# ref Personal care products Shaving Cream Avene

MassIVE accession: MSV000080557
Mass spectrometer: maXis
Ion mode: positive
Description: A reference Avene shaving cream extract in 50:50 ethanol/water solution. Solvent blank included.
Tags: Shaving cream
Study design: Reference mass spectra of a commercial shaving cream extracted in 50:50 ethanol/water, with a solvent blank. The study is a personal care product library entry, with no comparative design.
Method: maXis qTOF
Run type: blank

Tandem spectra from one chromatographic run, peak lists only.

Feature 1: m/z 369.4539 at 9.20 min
m/e | relative abundance
367.2409 | 100
337.7160 | 97
162.9979 | 81
192.0125 | 71
367.1563 | 68
366.2386 | 66
303.0831 | 64
330.1125 | 64
301.2110 | 59
302.2319 | 59
268.2638 | 58
340.8521 | 54
252.8701 | 49
241.1882 | 42
282.2781 | 36

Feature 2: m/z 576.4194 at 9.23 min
m/e | relative abundance
574.4374 | 100
573.4401 | 58
241.0429 | 48
514.4607 | 45
517.3611 | 45
533.4272 | 44
573.3424 | 44
362.9493 | 43
287.2016 | 40
540.3357 | 40
540.8768 | 40
457.1596 | 39
572.8853 | 38
441.8689 | 37
573.1614 | 37
327.0080 | 36
529.3282 | 36
227.9530 | 35
340.9400 | 35
437.1735 | 35
553.7003 | 35
573.6854 | 35
566.8740 | 34
226.9541 | 33
439.1762 | 33
529.7447 | 32
553.3639 | 30
430.8997 | 27

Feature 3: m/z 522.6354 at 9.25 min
m/e | relative abundance
226.9492 | 100
263.1278 | 90
489.3564 | 89
505.9016 | 79
270.3144 | 70
498.5956 | 70
252.7652 | 67
488.3361 | 67
520.3390 | 65
298.3499 | 63
184.9752 | 59
413.2633 | 57
299.3440 | 54
362.9338 | 52
430.8992 | 52
393.8297 | 51
319.8962 | 44
388.8365 | 44
175.8760 | 43
388.9424 | 41
453.1490 | 38
383.1546 | 35
182.9330 | 30
519.3370 | 25
490.8139 | 16

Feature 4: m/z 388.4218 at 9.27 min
m/e | relative abundance
184.8966 | 100
252.8853 | 95
386.3615 | 89
386.2183 | 82
135.0053 | 80
147.0684 | 67
318.1942 | 65
326.8672 | 58
350.1458 | 58
385.1817 | 53
149.0215 | 44

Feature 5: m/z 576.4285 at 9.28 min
m/e | relative abundance
362.9374 | 100
573.7083 | 78
574.3772 | 72
574.4150 | 72
297.1763 | 68
255.2345 | 67
447.2867 | 67
172.8398 | 65
400.2063 | 65
159.9695 | 64
574.4500 | 59
477.3004 | 58
90.9801 | 55
430.9073 | 55
574.1085 | 55
231.2559 | 54
337.1635 | 54
437.8635 | 54
226.9477 | 52
300.9704 | 52
508.1497 | 52
534.0237 | 52
133.0870 | 51
407.1318 | 51
439.1600 | 51
509.1366 | 51
293.2087 | 49
371.1493 | 49

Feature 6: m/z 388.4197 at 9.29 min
m/e | relative abundance
296.3369 | 100
386.2951 | 95
385.1808 | 87
322.1983 | 80
149.0239 | 79
386.3537 | 79
91.0573 | 73
135.9870 | 71
273.1689 | 70
386.1778 | 70
225.0400 | 66
349.1602 | 66
386.3811 | 57
349.2568 | 55
386.2208 | 54
320.8537 | 48
244.3053 | 46
263.7475 | 46
334.3098 | 46
297.3341 | 43
212.1867 | 29

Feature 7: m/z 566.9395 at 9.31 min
m/e | relative abundance
362.9264 | 100
430.9109 | 79
226.9516 | 51
380.7408 | 16
565.3449 | 15
413.2553 | 14
564.2927 | 14
227.9528 | 13
294.9473 | 13
532.8726 | 13
564.3358 | 13
313.3276 | 12
542.6310 | 12
267.2577 | 12
425.3475 | 12
529.3140 | 12
362.1310 | 11
474.5671 | 11
532.3478 | 11
162.9647 | 10
387.2850 | 10
158.9609 | 9
363.9208 | 9
320.8575 | 9
366.1086 | 9
499.3689 | 9
362.8505 | 9
137.0119 | 8

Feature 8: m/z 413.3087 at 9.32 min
m/e | relative abundance
140.1416 | 100
371.1579 | 100
388.9583 | 100
96.0383 | 85
372.1480 | 85
411.3531 | 83
303.1900 | 81
200.9474 | 77
301.1363 | 72
158.9650 | 70
371.1189 | 70
395.3036 | 68
411.2425 | 68
410.7603 | 66
343.1432 | 60
151.9128 | 59
410.4821 | 57
373.1525 | 55
393.6562 | 55
220.2087 | 49
393.2222 | 49
329.2380 | 43
411.3083 | 40
92.9544 | 34
202.9599 | 34
373.2601 | 34
345.2318 | 28

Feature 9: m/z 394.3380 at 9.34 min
m/e | relative abundance
367.6747 | 100
281.1794 | 85
120.9868 | 83
189.0472 | 78
321.3246 | 75
329.2370 | 75
293.9077 | 71
325.2119 | 71
392.3079 | 71
195.0978 | 66
392.6665 | 66
121.9734 | 64
226.9540 | 63
214.2637 | 61
371.4410 | 56
373.3525 | 54
354.1700 | 47
353.1638 | 42
362.9341 | 41
392.0440 | 34
392.7650 | 34
205.0082 | 32
298.2131 | 8

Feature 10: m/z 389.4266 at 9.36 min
m/e | relative abundance
149.0240 | 100
323.0417 | 85
371.1610 | 85
139.1340 | 82
368.8158 | 77
146.9817 | 73
387.2054 | 73
296.3165 | 69
236.9286 | 65
296.3439 | 60
387.2580 | 60
289.2985 | 55
167.0603 | 50
263.2061 | 50
324.1223 | 44
325.6639 | 42
182.1215 | 32
248.8687 | 21
296.9400 | 21
171.1236 | 8

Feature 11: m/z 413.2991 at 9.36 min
m/e | relative abundance
372.1726 | 100
411.3145 | 58
301.1466 | 51
371.1516 | 49
371.1772 | 48
411.1796 | 42
372.2041 | 40
411.1433 | 40
332.3854 | 38
151.9152 | 37
410.2807 | 36
411.1111 | 35
346.1120 | 34
297.2760 | 31
410.7603 | 30
411.4781 | 29
362.9187 | 19

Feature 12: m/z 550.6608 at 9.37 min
m/e | relative abundance
298.3440 | 100
128.0486 | 69
296.3679 | 64
548.3420 | 64
518.3339 | 58
452.6539 | 57
530.6511 | 56
261.0188 | 52
515.7785 | 49
547.4464 | 49
243.9387 | 48
299.3510 | 44
440.1643 | 44
173.9767 | 43
530.2709 | 43
509.2525 | 41
548.6292 | 41
506.2329 | 40
543.3818 | 35
548.2844 | 33
352.3902 | 30
239.9631 | 17
507.4464 | 17
158.1009 | 7
215.0562 | 7

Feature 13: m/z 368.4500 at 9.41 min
m/e | relative abundance
137.0350 | 100
286.0024 | 71
366.2758 | 71
148.0155 | 67
308.8334 | 65
130.9229 | 64
300.1979 | 61
325.1505 | 59
243.9416 | 57
287.9196 | 54
233.1502 | 52
366.1654 | 52
106.9656 | 51
262.3281 | 49
87.9755 | 46
291.1552 | 46
301.2223 | 46
275.1911 | 45
366.3672 | 42
262.9599 | 41
329.2341 | 41
99.1150 | 39
263.7960 | 39
156.9898 | 33
149.9358 | 30
309.0467 | 30

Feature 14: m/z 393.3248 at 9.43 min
m/e | relative abundance
149.0311 | 100
327.0252 | 84
391.3149 | 81
168.0333 | 80
226.9506 | 77
363.1873 | 75
387.1749 | 75
170.9126 | 73
391.2756 | 72
390.4041 | 69
227.9525 | 64
353.2378 | 64
391.4094 | 62
305.0071 | 61
329.2339 | 58
327.2267 | 56
391.3740 | 52
350.8121 | 47
388.3107 | 47
391.1064 | 47
169.7912 | 45
372.8139 | 44
391.2116 | 42
368.8190 | 41
391.7518 | 22
170.9647 | 19

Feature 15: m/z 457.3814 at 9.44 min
m/e | relative abundance
454.7758 | 100
455.3444 | 95
393.3176 | 87
223.8628 | 84
328.8190 | 73
414.1448 | 73
343.2533 | 71
172.1135 | 69
413.2686 | 69
156.1386 | 68
323.1521 | 68
455.3086 | 68
340.7116 | 66
454.3348 | 66
144.9844 | 65
420.3733 | 61
414.2581 | 60
393.3106 | 58
301.2083 | 55
410.3647 | 42
127.0644 | 40
455.1277 | 40
397.2233 | 34
410.1955 | 29
450.5229 | 27
455.2596 | 21
269.2054 | 10
318.9111 | 8

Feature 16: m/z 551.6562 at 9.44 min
m/e | relative abundance
298.3456 | 100
320.1769 | 39
534.9155 | 37
544.1696 | 37
548.6656 | 35
251.1705 | 32
262.9855 | 32
226.9416 | 31
394.1609 | 31
466.2319 | 31
549.9009 | 31
519.3389 | 30
549.6232 | 30
450.8539 | 29
261.0152 | 28
520.8313 | 28
370.9191 | 28
519.8422 | 28
518.3558 | 27
269.1825 | 26
298.2778 | 26
481.2769 | 26
491.7347 | 26
188.9785 | 25
302.0685 | 25
293.9788 | 24
369.2050 | 24
401.2732 | 23

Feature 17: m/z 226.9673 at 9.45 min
m/e | relative abundance
158.9641 | 100
109.1012 | 21
189.1702 | 19
90.9801 | 18
225.1416 | 18
175.1461 | 18
88.0446 | 17
159.9671 | 16
91.9809 | 15
145.9514 | 14
149.1333 | 11
195.1393 | 11
202.9656 | 8
161.1037 | 7
160.0627 | 4

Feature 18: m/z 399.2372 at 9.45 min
m/e | relative abundance
329.2405 | 100
397.3276 | 87
239.0981 | 85
197.1422 | 78
396.3087 | 66
357.2195 | 65
357.1446 | 59
163.9208 | 57
396.3918 | 56
378.3189 | 52
216.9300 | 50
283.2677 | 50
343.1690 | 49
397.2270 | 49
358.1448 | 47
360.3542 | 46
257.0747 | 43
384.1014 | 26
396.7404 | 26
180.2180 | 21
365.2604 | 19

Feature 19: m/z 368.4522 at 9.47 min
m/e | relative abundance
301.2157 | 100
184.1160 | 66
303.0411 | 62
301.2985 | 58
201.0150 | 54
329.2448 | 53
196.1576 | 47
276.8899 | 47
183.9892 | 46
147.0685 | 45
163.0358 | 45
206.9493 | 43
172.1111 | 42
366.3805 | 42
366.2456 | 41
156.0294 | 39
304.8235 | 38
366.2872 | 36
131.1598 | 35
132.1000 | 34
136.9071 | 34
184.8914 | 34
365.8308 | 33
276.0168 | 32

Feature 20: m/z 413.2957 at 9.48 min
m/e | relative abundance
371.1588 | 100
208.1471 | 84
301.1673 | 82
199.9027 | 70
111.0189 | 66
371.2492 | 64
300.1465 | 61
343.1248 | 60
372.1695 | 60
257.9142 | 58
269.1241 | 58
301.2018 | 52
344.1277 | 52
411.2725 | 52
411.4620 | 52
238.0382 | 48
301.1432 | 48
366.3104 | 46
343.2169 | 42
397.3190 | 42
411.2306 | 42
411.3450 | 42
277.0720 | 40
411.1877 | 36
373.1525 | 28
273.0310 | 27
349.0824 | 27
247.7779 | 18

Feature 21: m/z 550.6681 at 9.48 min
m/e | relative abundance
298.3472 | 100
548.6225 | 54
337.2916 | 46
370.7090 | 46
480.3083 | 44
313.2220 | 43
452.2985 | 41
296.3277 | 40
445.5094 | 40
375.4460 | 39
503.1184 | 39
184.8968 | 38
299.3613 | 36
431.2752 | 36
312.3144 | 35
430.9200 | 35
508.3026 | 35
513.8785 | 35
287.1474 | 33
413.2553 | 33
483.2508 | 33
259.1134 | 32
444.1250 | 32
509.3974 | 32
543.8873 | 32
311.2502 | 32
529.3186 | 32
297.3343 | 30

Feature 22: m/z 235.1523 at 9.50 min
m/e | relative abundance
233.1577 | 100
135.0515 | 97
214.8947 | 86

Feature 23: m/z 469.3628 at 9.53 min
m/e | relative abundance
466.5382 | 100
314.0747 | 68
466.3185 | 67
427.1503 | 64
329.2055 | 58
466.8297 | 56
242.9580 | 55
275.1682 | 54
467.4445 | 54
345.2023 | 52
426.1683 | 46
467.7929 | 46
425.1301 | 45
275.9507 | 44
399.2164 | 43
467.3117 | 42
256.2940 | 39
425.3393 | 39
466.5074 | 38
385.1703 | 35
467.1278 | 33
458.4743 | 29
234.0411 | 27
467.5520 | 21
323.3134 | 15
233.1504 | 13
405.9610 | 10
295.2663 | 7

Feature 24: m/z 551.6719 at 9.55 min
m/e | relative abundance
298.3482 | 100
313.1904 | 47
207.1039 | 37
548.3499 | 37
106.8978 | 36
520.7687 | 34
158.9675 | 33
298.7148 | 33
417.2316 | 33
430.9091 | 32
549.6129 | 32
518.3568 | 31
548.8623 | 31
548.6234 | 30
549.3452 | 29
226.9510 | 26
300.3430 | 26
435.2748 | 26
512.2928 | 26
277.2078 | 24
259.0271 | 24
282.9131 | 24
362.9340 | 24
371.1573 | 24
414.2589 | 24
479.2498 | 24
550.0886 | 24
297.1629 | 22

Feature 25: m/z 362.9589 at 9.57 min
m/e | relative abundance
226.9528 | 100
158.9654 | 74
267.8822 | 22
360.3540 | 21
164.1066 | 19
361.3817 | 19
361.1849 | 18
295.0918 | 17
149.8384 | 16
176.9750 | 16
252.0889 | 15
226.8339 | 14
360.3200 | 14
240.2835 | 13
77.9436 | 13
227.9527 | 12
289.9076 | 12
294.9449 | 9
359.2146 | 8
227.0736 | 7
361.2343 | 4

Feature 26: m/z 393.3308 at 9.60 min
m/e | relative abundance
226.9508 | 100
364.1701 | 72
352.8084 | 60
391.2852 | 55
303.3181 | 51
372.8335 | 44
391.3705 | 44
325.0000 | 42
391.2091 | 41
272.1803 | 34
325.2080 | 34
178.9944 | 33
329.2414 | 31
226.7770 | 26
241.8648 | 21
388.2131 | 19
312.7890 | 6

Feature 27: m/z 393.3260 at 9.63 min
m/e | relative abundance
226.9502 | 100
178.9920 | 74
391.1782 | 73
202.0063 | 68
149.0217 | 64
379.3645 | 56
391.2136 | 55
391.2744 | 52
325.2623 | 51
281.1628 | 48
390.3996 | 48
244.1187 | 47
370.8089 | 47
391.3146 | 42
368.8084 | 37
391.2549 | 37
322.2774 | 36
389.3275 | 34
159.1884 | 15

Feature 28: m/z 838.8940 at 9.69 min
m/e | relative abundance
226.9508 | 100
158.9629 | 93
702.8642 | 74
430.9096 | 60
566.8889 | 47
835.6237 | 32
498.9021 | 28
362.9263 | 26
801.5243 | 24
524.5201 | 22
816.9485 | 22
634.8782 | 21
226.9180 | 20
823.6765 | 19
822.4952 | 19
181.1565 | 18
295.9401 | 18
109.1033 | 17
824.1389 | 17
139.1292 | 17
681.9518 | 17
734.9371 | 16
836.5696 | 16
567.8781 | 15
770.8904 | 15
803.4570 | 15
299.1927 | 15
836.9274 | 15

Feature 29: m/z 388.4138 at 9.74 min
m/e | relative abundance
386.2135 | 100
386.1832 | 85
386.3047 | 66
167.0320 | 55
252.1205 | 55
229.8546 | 51
296.3232 | 47
227.8746 | 46
317.9141 | 46
382.2479 | 46
264.2938 | 43
297.3290 | 42
165.8695 | 41
272.7910 | 39
345.1645 | 34
252.9771 | 32

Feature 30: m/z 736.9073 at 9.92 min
m/e | relative abundance
226.9512 | 100
362.9256 | 80
158.9630 | 34
430.9156 | 25
86.0922 | 24
498.9473 | 22
136.0775 | 21
227.9596 | 21
347.1785 | 21
634.8839 | 21
349.1418 | 21
90.9755 | 19
335.2162 | 19
294.9314 | 18
687.9016 | 18
704.8657 | 18
703.8658 | 17
305.2473 | 17
288.9332 | 16
567.8969 | 16
702.8657 | 16
733.6716 | 16
399.2085 | 16
633.0187 | 16
193.2213 | 15
381.2959 | 15
466.2222 | 15
734.5726 | 15
